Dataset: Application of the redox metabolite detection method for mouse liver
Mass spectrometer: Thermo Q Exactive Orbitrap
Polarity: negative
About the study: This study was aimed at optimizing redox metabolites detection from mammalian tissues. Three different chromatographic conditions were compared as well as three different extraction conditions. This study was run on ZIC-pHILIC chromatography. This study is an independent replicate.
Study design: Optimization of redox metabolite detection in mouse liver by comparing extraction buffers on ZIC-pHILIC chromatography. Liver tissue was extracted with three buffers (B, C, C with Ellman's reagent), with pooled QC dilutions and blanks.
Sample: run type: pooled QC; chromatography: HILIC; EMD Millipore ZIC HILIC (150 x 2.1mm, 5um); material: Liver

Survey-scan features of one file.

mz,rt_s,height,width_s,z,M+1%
96.977,619,9.1e4,7,-,-
74.994,619,5.2e4,112,-,-
346.878,619,2.1e4,11,-,-
207.139,619,1.9e4,24,-,-
172.917,619,1.9e4,15,-,-
268.924,619,1.7e4,50,-,-
113.036,619,1.6e4,20,-,-
172.970,619,1.5e4,22,-,-
297.883,622,7.0e4,42,-,-
306.985,622,6.1e4,7,-,-
257.982,622,3.7e4,6,-,-
220.936,622,2.8e4,15,-,-
166.958,622,2.4e4,53,-,-
309.174,622,2.3e4,23,-,-
344.854,622,2.2e4,12,-,-
164.955,622,2.1e4,33,-,-
416.948,622,2.0e4,4,-,-
165.997,622,2.0e4,35,-,-
299.880,622,1.9e4,7,-,-
125.900,622,1.9e4,13,-,-
369.022,624,7.1e4,11,-,-
391.004,624,3.7e4,11,-,-
173.016,624,2.8e4,9,-,-
168.013,624,1.9e4,31,-,-
168.949,624,1.8e4,31,-,-
181.087,624,1.7e4,9,-,-
239.129,624,1.5e4,9,-,-
123.020,624,1.5e4,22,-,-
320.896,625,3.3e4,53,-,-
394.851,626,3.2e4,33,-,-
238.889,626,3.0e4,33,-,-
434.844,626,2.2e4,18,-,-
235.905,626,1.9e4,14,-,-
105.056,626,1.8e4,22,-,-
150.938,626,1.7e4,37,-,-
197.155,626,1.6e4,13,-,-
258.921,627,5.6e4,51,-,-
295.885,628,8.7e4,42,-,-
334.897,628,4.5e4,40,-,-
298.914,628,4.2e4,39,-,-
